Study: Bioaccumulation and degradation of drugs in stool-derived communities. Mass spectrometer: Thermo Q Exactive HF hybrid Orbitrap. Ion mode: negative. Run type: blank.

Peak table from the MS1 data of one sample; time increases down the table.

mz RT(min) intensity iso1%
321.8891 3.26 2.8e4 -
90.0269 3.26 2.2e4 -
213.8844 3.26 2.0e4 -
113.0065 3.27 1.7e5 -
326.8525 3.27 5.7e4 -
342.9596 3.27 2.8e4 -
233.9704 3.27 2.5e4 -
310.9312 3.27 8.3e4 -
274.9724 3.27 5.8e4 -
246.8863 3.27 5.2e4 -
310.8577 3.27 4.5e4 -
314.8739 3.27 2.0e4 -
112.9921 3.28 2.7e4 -
337.8767 3.29 3.8e4 -
534.8046 3.29 2.5e4 -
191.0231 3.29 2.2e4 -
372.9014 3.29 4.2e4 -
208.9167 3.29 3.4e4 -
378.9186 3.29 2.6e4 -
199.8984 3.29 2.3e4 -
304.9149 3.29 1.1e5 -
378.8457 3.29 2.3e4 -
209.9185 3.29 2.2e4 -
301.0116 3.29 2.1e4 -
294.9149 3.30 2.9e4 -
173.1178 3.30 2.0e4 -
134.8643 3.30 1.3e5 -
128.8773 3.30 3.3e4 -
92.9949 3.30 2.4e4 -
161.8840 3.30 2.2e4 -
318.8911 3.31 2.9e4 -
240.8552 3.31 2.6e4 -
198.9662 3.31 2.3e4 -
287.9413 3.31 2.2e4 -
61.9967 3.31 2.1e4 -
132.8671 3.31 1.9e5 -
136.8624 3.31 5.6e4 -
324.8811 3.31 2.2e4 -
248.9095 3.31 4.2e4 -
374.8970 3.31 3.7e4 -
390.8741 3.32 2.2e4 -
103.9194 3.32 3.8e4 -
119.0243 3.32 2.1e4 -
358.8421 3.32 2.1e4 -
226.9274 3.33 9.3e4 -
178.9485 3.33 4.8e4 -
175.9589 3.33 7.4e4 -
111.0078 3.33 6.8e4 -
164.9266 3.33 5.7e4 -
238.8582 3.33 4.3e4 -
228.9599 3.33 3.6e4 -
389.8616 3.33 3.0e4 -
268.8685 3.33 2.4e4 -
112.9894 3.34 5.9e4 -
280.9384 3.34 3.7e4 -
191.8547 3.34 2.6e4 -
152.9778 3.34 1.3e5 -
144.9586 3.34 3.1e4 -
199.0971 3.34 2.3e4 -
124.9542 3.34 2.3e4 -
289.9369 3.35 1.7e5 -
128.9742 3.35 6.1e4 -
181.9763 3.35 2.5e4 -
306.9374 3.35 2.1e4 -
206.9724 3.36 1.2e5 -
90.9995 3.36 2.7e4 -
146.9708 3.36 2.3e4 -
126.0301 3.36 2.1e4 -
113.0073 3.36 1.9e5 -
178.9773 3.36 1.5e5 -
256.9552 3.36 1.3e5 -
130.1130 3.36 2.8e4 -
298.9432 3.36 2.3e4 -
247.0008 3.36 2.2e4 -
164.0346 3.36 2.2e4 -
204.9563 3.37 1.2e5 -
216.8767 3.37 4.1e4 -
254.9391 3.37 4.0e4 -
112.9909 3.37 3.6e4 -
339.0089 3.37 2.2e4 -
390.8737 3.37 2.1e4 -
189.8576 3.38 1.3e5 -
241.8989 3.38 4.3e4 -
74.0238 3.38 2.5e4 -
259.0007 3.38 2.0e4 -
178.9569 3.38 9.5e4 -
111.0079 3.38 7.2e4 -
197.8518 3.38 3.9e4 -
259.9337 3.38 3.3e4 -
194.9461 3.38 3.0e4 -
112.9641 3.39 1.1e5 -
90.9878 3.39 5.0e4 -
276.9289 3.39 4.8e4 -
191.9458 3.39 9.4e4 -
234.9838 3.39 2.8e4 -
90.9991 3.39 2.4e4 -
116.9508 3.40 2.8e4 -
292.8964 3.40 2.5e4 -
268.8686 3.40 2.4e4 -
191.9278 3.40 2.2e4 -
265.8773 3.41 5.2e4 -
164.8356 3.41 3.2e4 -
90.9994 3.41 3.1e4 -
342.9159 3.41 2.6e4 -
191.0238 3.41 2.5e4 -
141.8674 3.41 2.3e4 -
94.0290 3.41 3.1e4 -
186.0767 3.41 2.2e4 -
187.8605 3.42 1.8e5 -
214.8796 3.42 1.1e5 -
170.8327 3.42 6.7e4 -
102.9749 3.42 3.8e4 -
172.8300 3.42 3.6e4 -
168.8357 3.42 4.7e4 -
190.9764 3.42 3.4e4 -
226.9091 3.42 2.1e4 -
294.8713 3.42 2.0e4 -
300.9198 3.43 2.5e4 -
267.8744 3.43 2.4e4 -
128.0612 3.43 2.2e4 -
75.0078 3.44 1.9e5 -
191.0665 3.44 3.0e4 -
130.1138 3.44 2.8e4 -
158.9384 3.44 2.7e4 -
156.8943 3.44 2.2e4 -
104.9530 3.44 2.0e4 -
210.9495 3.44 2.0e4 -
194.0818 3.45 5.0e4 -
221.8422 3.45 3.9e4 -
124.9542 3.45 2.6e4 -
257.0054 3.45 2.4e4 -
140.0346 3.45 2.2e4 -
202.9286 3.46 7.7e4 -
195.8548 3.46 3.6e4 -
325.1841 3.46 2.1e4 -
191.8546 3.46 2.1e4 -
160.8921 3.46 2.0e4 -
280.9159 3.46 3.2e4 -
207.8364 3.46 2.6e4 -
159.1021 3.46 2.0e4 -
217.8653 3.47 4.6e4 -
357.9242 3.47 4.4e4 -
116.9057 3.47 4.2e4 -
292.8963 3.47 2.7e4 -
173.1178 3.47 2.1e4 -
162.9818 3.47 2.0e4 -
267.8479 3.47 4.3e4 -
191.0689 3.47 3.2e4 -
355.0203 3.47 2.5e4 -
337.0296 3.47 2.3e4 -
340.8543 3.47 2.1e4 -
146.9705 3.47 2.1e4 -
192.8997 3.47 3.6e4 -
406.8470 3.47 2.9e4 -
171.0068 3.47 2.5e4 -
111.0079 3.48 7.5e4 -
92.9282 3.48 2.2e4 -
312.9268 3.48 9.7e4 -
290.8539 3.48 5.4e4 -
101.9405 3.48 3.4e4 -
296.8198 3.48 3.3e4 -
190.9719 3.48 3.2e4 -
215.8683 3.48 6.3e4 -
265.8510 3.48 5.0e4 -
80.9740 3.48 2.5e4 -
163.0395 3.48 2.2e4 -
105.9350 3.48 2.0e4 -
115.0028 3.48 2.0e4 -
163.0143 3.49 2.3e4 -
121.9038 3.49 2.1e4 -
330.8992 3.49 2.0e4 -
241.9137 3.49 8.4e4 -
277.8765 3.49 2.5e4 -
226.9783 3.50 1.6e5 -
333.8384 3.50 2.7e4 -
209.9266 3.50 2.4e4 -
133.0135 3.50 2.2e4 -
129.0297 3.50 2.0e4 -
119.9461 3.50 6.7e4 -
380.9140 3.50 3.9e4 -
273.9424 3.50 3.8e4 -
198.8943 3.50 3.1e4 -
112.9924 3.50 3.0e4 -
72.9922 3.50 2.6e4 -
262.0020 3.50 2.5e4 -
367.9065 3.50 2.4e4 -
112.9632 3.51 2.0e5 -
90.9873 3.51 8.7e4 -
190.9704 3.51 3.3e4 -
213.8845 3.51 2.0e4 -
112.9894 3.51 6.3e4 -
358.8415 3.51 2.9e4 -
335.8354 3.51 2.7e4 -
239.0146 3.51 2.2e4 -
214.0706 3.51 2.0e4 -
339.0089 3.51 2.0e4 -
69.0053 3.52 3.3e4 -
157.9306 3.52 2.8e4 -
199.0971 3.52 2.4e4 -
112.0396 3.52 2.3e4 -
